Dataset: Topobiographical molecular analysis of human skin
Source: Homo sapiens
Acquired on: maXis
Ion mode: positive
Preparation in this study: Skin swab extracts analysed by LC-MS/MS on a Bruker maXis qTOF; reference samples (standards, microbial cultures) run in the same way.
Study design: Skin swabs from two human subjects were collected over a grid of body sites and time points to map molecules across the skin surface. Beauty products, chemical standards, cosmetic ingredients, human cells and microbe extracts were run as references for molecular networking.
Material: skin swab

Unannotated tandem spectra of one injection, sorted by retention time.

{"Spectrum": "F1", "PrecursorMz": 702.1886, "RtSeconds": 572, "msms": [[115.112, 909], [117.091, 1771], [118.095, 580], [173.153, 2273], [231.198, 1050], [233.178, 972], [301.214, 643], [365.138, 1379], [366.142, 627], [429.284, 1035], [532.860, 611], [579.342, 596], [694.857, 1458], [695.196, 1379], [695.531, 894], [695.845, 909], [696.508, 706], [696.844, 1082], [697.175, 941], [697.509, 784], [697.853, 815], [698.487, 8794], [698.838, 847], [698.990, 10000], [699.490, 6943], [699.986, 2554], [700.534, 8213], [702.183, 7632]]}

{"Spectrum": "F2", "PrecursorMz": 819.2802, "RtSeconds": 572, "msms": [[115.074, 2358], [117.092, 2968], [159.139, 1441], [175.133, 3404], [186.122, 2226], [195.147, 2052], [233.177, 3450], [291.210, 1310], [409.259, 1965], [425.309, 2401], [430.285, 1396], [438.286, 1659], [438.789, 1266], [447.295, 1396], [505.325, 2140], [506.340, 2008], [525.350, 2226], [563.379, 1659], [621.410, 1441], [679.463, 2401], [680.460, 1877], [795.542, 1702], [811.601, 1310], [813.573, 1702], [815.552, 1266], [817.275, 3754], [817.512, 1396], [817.610, 10000]]}

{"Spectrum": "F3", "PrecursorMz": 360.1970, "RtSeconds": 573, "msms": [[105.033, 2294], [107.966, 504], [119.082, 436], [123.941, 596], [135.044, 528], [163.076, 10000], [164.077, 1193], [192.944, 436], [200.152, 573], [226.951, 413], [268.285, 459], [344.175, 504]]}

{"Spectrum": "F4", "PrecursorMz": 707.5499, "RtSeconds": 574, "msms": [[117.090, 1237], [157.124, 919], [173.155, 1201], [243.096, 919], [278.727, 848], [279.285, 813], [280.183, 883], [284.811, 1096], [327.749, 954], [354.382, 813], [365.138, 10000], [366.138, 3145], [429.281, 954], [438.298, 989], [485.244, 883], [551.333, 1766], [603.756, 919], [703.733, 919], [703.846, 2333], [704.170, 2014], [704.501, 2191], [704.832, 2827], [705.012, 1837], [705.247, 954], [705.489, 3040], [705.548, 1201], [705.815, 2262], [707.547, 2932]]}

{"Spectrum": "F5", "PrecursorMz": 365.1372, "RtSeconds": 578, "msms": [[107.968, 163], [129.986, 117], [149.073, 124], [151.097, 91], [158.969, 156], [163.072, 130], [243.098, 222], [247.954, 156], [307.121, 137], [352.300, 137], [363.213, 150], [365.136, 10000]]}

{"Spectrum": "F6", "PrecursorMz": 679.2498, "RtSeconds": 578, "msms": [[98.063, 963], [113.064, 963], [117.090, 920], [175.132, 837], [214.160, 1213], [232.175, 1046], [244.103, 1088], [250.900, 879], [269.726, 1130], [283.266, 1046], [284.817, 1004], [291.208, 2008], [299.249, 963], [337.103, 6567], [338.114, 3096], [359.939, 1088], [365.136, 10000], [366.135, 2551], [367.135, 1799], [415.833, 920], [443.683, 1298], [470.907, 963], [472.760, 1046], [655.501, 879], [662.350, 963], [675.545, 1381], [675.839, 1171], [676.195, 879]]}

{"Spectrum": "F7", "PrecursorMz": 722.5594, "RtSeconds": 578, "msms": [[101.101, 1239], [115.111, 1752], [119.080, 1538], [173.157, 1111], [184.132, 983], [231.201, 983], [233.170, 940], [234.179, 1196], [272.200, 897], [277.937, 897], [300.813, 1025], [327.079, 940], [365.132, 1965], [369.793, 1410], [383.160, 1111], [427.312, 940], [541.296, 983], [545.890, 1025], [579.365, 1752], [705.498, 3333], [706.490, 1538], [707.498, 940], [708.497, 1025], [715.144, 940], [719.855, 1837], [720.215, 2264], [720.534, 940], [722.552, 10000]]}

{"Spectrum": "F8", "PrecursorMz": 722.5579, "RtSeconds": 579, "msms": [[117.089, 1024], [123.160, 561], [171.106, 561], [173.153, 1732], [175.124, 610], [243.944, 561], [255.159, 585], [328.272, 634], [337.104, 585], [340.379, 610], [356.766, 561], [365.137, 1073], [453.225, 561], [556.907, 561], [579.365, 1561], [617.835, 585], [627.166, 585], [705.503, 1951], [706.495, 1049], [714.054, 805], [714.528, 829], [714.865, 561], [714.915, 683], [715.069, 805], [720.566, 1049], [720.662, 634], [720.924, 585], [722.551, 10000]]}

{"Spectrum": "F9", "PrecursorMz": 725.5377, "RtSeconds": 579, "msms": [[109.105, 665], [115.111, 1274], [120.095, 609], [173.154, 1606], [175.131, 1025], [186.126, 665], [255.944, 693], [270.222, 720], [302.978, 720], [579.344, 693], [621.399, 969], [643.417, 803], [649.766, 665], [705.503, 1136], [706.499, 1552], [707.508, 693], [713.549, 637], [714.047, 803], [721.559, 665], [721.877, 1163], [722.020, 637], [722.253, 637], [722.309, 886], [722.548, 8340], [723.052, 10000], [723.170, 720], [723.555, 5957], [725.529, 8394]]}

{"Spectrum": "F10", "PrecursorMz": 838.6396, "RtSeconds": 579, "msms": [[108.084, 862], [115.113, 1885], [116.117, 799], [117.091, 1565], [173.154, 1214], [174.158, 799], [176.136, 735], [231.192, 958], [233.176, 1725], [234.173, 1118], [284.810, 831], [291.216, 1438], [305.131, 862], [313.203, 767], [328.256, 703], [405.319, 735], [447.303, 703], [464.830, 703], [485.348, 1598], [554.367, 735], [641.930, 735], [658.548, 735], [757.998, 799], [792.237, 767], [795.548, 895], [834.585, 735], [836.951, 1118], [838.631, 10000]]}

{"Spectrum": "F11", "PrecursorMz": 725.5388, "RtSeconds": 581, "msms": [[115.112, 697], [117.091, 670], [173.153, 872], [174.159, 462], [231.197, 684], [233.174, 449], [243.174, 422], [705.499, 543], [714.544, 999], [715.039, 402], [722.552, 9844], [723.053, 10000], [723.556, 5215], [723.991, 429], [725.532, 6821]]}

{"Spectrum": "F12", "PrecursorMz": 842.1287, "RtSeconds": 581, "msms": [[115.112, 4577], [116.118, 846], [117.092, 1885], [173.153, 4077], [176.136, 1000], [203.164, 1231], [233.173, 1462], [243.178, 1192], [250.210, 1269], [251.189, 1077], [289.219, 1269], [371.234, 1000], [429.269, 1038], [501.321, 885], [516.855, 1077], [674.414, 962], [727.543, 962], [793.558, 1000], [838.288, 923], [838.386, 923], [838.634, 10000], [839.023, 962], [839.141, 8656], [839.641, 4577], [839.899, 923], [839.951, 1615], [840.139, 3884], [840.584, 1462]]}

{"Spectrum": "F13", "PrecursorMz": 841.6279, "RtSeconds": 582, "msms": [[108.086, 859], [115.075, 797], [115.111, 1865], [117.092, 1216], [173.152, 2998], [174.154, 1153], [175.136, 2201], [214.162, 587], [231.196, 1467], [233.176, 545], [234.176, 482], [269.719, 524], [291.216, 734], [295.262, 482], [347.284, 629], [386.283, 503], [389.257, 650], [410.265, 587], [599.459, 524], [795.550, 587], [837.929, 545], [838.272, 881], [838.637, 7817], [838.936, 1090], [839.136, 10000], [839.278, 755], [839.634, 5176], [839.717, 545]]}

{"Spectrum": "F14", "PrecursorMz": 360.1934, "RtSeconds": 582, "msms": [[105.035, 2234], [106.035, 545], [107.967, 1581], [163.075, 10000], [164.080, 1553], [165.086, 572], [190.903, 545], [191.068, 599], [192.946, 436], [268.301, 572], [323.186, 654], [327.079, 518]]}

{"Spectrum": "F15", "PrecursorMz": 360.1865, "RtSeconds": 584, "msms": [[105.033, 3186], [107.968, 511], [149.061, 413], [163.075, 10000], [164.079, 1353], [192.944, 743]]}

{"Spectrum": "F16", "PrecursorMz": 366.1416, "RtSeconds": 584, "msms": [[129.991, 365], [226.799, 702], [230.980, 590], [243.097, 534], [272.942, 534], [309.121, 506], [364.191, 534], [366.141, 10000]]}

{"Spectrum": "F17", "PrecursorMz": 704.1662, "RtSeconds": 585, "msms": [[115.112, 1060], [117.092, 1020], [157.118, 623], [173.154, 2437], [175.132, 927], [231.198, 1390], [233.173, 1444], [269.718, 808], [365.137, 2993], [407.295, 609], [429.287, 821], [485.336, 596], [694.862, 1073], [695.194, 1060], [695.529, 834], [695.862, 1179], [696.502, 1046], [696.835, 1642], [697.513, 702], [698.495, 688], [700.530, 3894], [700.866, 5459], [701.201, 6211], [701.538, 2477], [701.866, 1549], [702.186, 9219], [702.520, 10000], [704.172, 4106]]}

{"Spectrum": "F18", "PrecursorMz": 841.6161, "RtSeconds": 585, "msms": [[115.113, 1240], [117.092, 2113], [173.153, 3438], [174.157, 873], [175.133, 2141], [231.197, 817], [233.175, 1324], [243.178, 732], [249.168, 760], [289.244, 1887], [327.764, 732], [336.783, 648], [337.108, 648], [387.273, 676], [430.277, 676], [495.307, 676], [538.433, 648], [659.458, 789], [830.166, 732], [833.602, 873], [838.275, 676], [838.633, 10000], [838.945, 1409], [839.138, 8677], [839.270, 930], [839.637, 7378], [839.925, 676], [841.617, 9663]]}

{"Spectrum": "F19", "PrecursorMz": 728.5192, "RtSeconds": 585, "msms": [[115.113, 447], [173.155, 676], [725.031, 5845], [725.534, 10000], [726.032, 4548], [726.535, 2162], [728.509, 1368]]}

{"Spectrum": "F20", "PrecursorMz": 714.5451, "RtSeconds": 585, "msms": [[115.108, 5324], [117.092, 3085], [173.155, 3332], [185.135, 2338], [214.148, 2090], [231.195, 1792], [233.176, 2388], [243.171, 1393], [269.715, 1891], [270.225, 2140], [300.751, 1144], [323.296, 1891], [327.762, 3035], [336.780, 1393], [385.789, 1194], [388.286, 1244], [388.777, 1244], [394.821, 1343], [452.852, 1144], [485.354, 1343], [619.461, 1194], [684.109, 1194], [711.565, 1343], [711.882, 1343], [712.513, 2090], [712.867, 2289], [712.983, 2538], [714.545, 10000]]}

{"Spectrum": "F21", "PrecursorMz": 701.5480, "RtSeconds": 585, "msms": [[115.112, 4122], [117.091, 5971], [173.153, 10000], [174.154, 2748], [175.134, 6111], [231.193, 3412], [233.174, 8389], [243.939, 2085], [298.740, 4217], [312.224, 1991], [327.757, 2085], [429.281, 5070], [487.324, 2417], [679.473, 1943], [694.856, 5356], [695.188, 6964], [695.523, 3412], [695.864, 3791], [696.196, 2417], [696.514, 4169], [696.843, 3981], [697.184, 2938], [697.507, 2038], [698.849, 2748]]}

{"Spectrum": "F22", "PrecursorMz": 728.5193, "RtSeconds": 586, "msms": [[115.112, 808], [173.155, 996], [231.193, 400], [429.281, 400], [447.290, 433], [725.029, 8955], [725.532, 10000], [725.706, 457], [726.034, 6196], [726.532, 2964], [728.513, 3494]]}

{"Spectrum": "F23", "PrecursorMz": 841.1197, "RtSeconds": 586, "msms": [[115.110, 820], [117.091, 1208], [173.152, 1007], [175.130, 777], [234.181, 475], [270.723, 403], [337.100, 461], [349.254, 461], [351.263, 446], [365.138, 576], [407.295, 432], [485.342, 432], [737.502, 604], [796.540, 446], [836.861, 432], [837.120, 576], [837.277, 705], [838.081, 417], [838.274, 849], [838.635, 10000], [838.942, 1194], [839.135, 8301], [839.481, 518], [841.114, 7139]]}

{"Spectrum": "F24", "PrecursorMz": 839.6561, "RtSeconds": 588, "msms": [[101.061, 2675], [115.110, 6975], [117.092, 9301], [137.108, 3720], [166.121, 3023], [173.155, 10000], [175.133, 3023], [224.166, 2675], [231.189, 5815], [233.174, 4420], [260.930, 2907], [289.237, 4650], [311.257, 3720], [351.237, 2675], [405.651, 2558], [448.327, 2790], [496.832, 2790], [505.326, 3140], [563.381, 2790], [619.453, 2675], [752.082, 2790], [791.535, 2907], [831.626, 3140], [836.648, 6975], [836.952, 4301], [837.289, 8371], [837.625, 4301], [837.956, 3140]]}

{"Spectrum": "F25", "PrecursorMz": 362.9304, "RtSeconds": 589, "msms": [[105.033, 4443], [107.968, 5669], [158.962, 3999], [163.075, 10000], [164.077, 2333], [165.080, 2333], [186.946, 2444], [192.936, 2111], [220.128, 2111], [226.948, 4111], [360.369, 3555], [361.361, 2000]]}

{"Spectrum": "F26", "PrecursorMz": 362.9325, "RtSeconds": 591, "msms": [[105.035, 3013], [142.983, 2289], [158.965, 3494], [163.074, 10000], [164.076, 2529], [226.952, 2771], [243.101, 1927], [253.090, 2771], [293.009, 2771], [345.021, 2289], [360.366, 1687]]}

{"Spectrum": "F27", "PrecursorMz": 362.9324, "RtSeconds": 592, "msms": [[105.033, 2273], [106.038, 2000], [107.966, 2091], [113.013, 2091], [158.960, 2727], [163.074, 10000], [164.082, 4182], [165.077, 1455], [226.955, 2455], [360.361, 1637]]}

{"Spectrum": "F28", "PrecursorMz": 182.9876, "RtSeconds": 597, "msms": [[97.969, 10000], [98.967, 849], [99.970, 1804], [111.969, 424], [112.958, 488], [113.963, 2335], [116.972, 2357], [117.952, 467], [117.980, 1316], [118.138, 424], [118.941, 701], [121.952, 573], [126.969, 786], [127.973, 1465], [131.974, 934], [132.961, 488], [136.955, 467], [139.932, 424], [141.959, 5752], [149.987, 446], [153.957, 828], [153.980, 510], [157.976, 743], [159.969, 5010], [161.969, 573], [176.043, 510], [177.981, 1061], [179.980, 849]]}
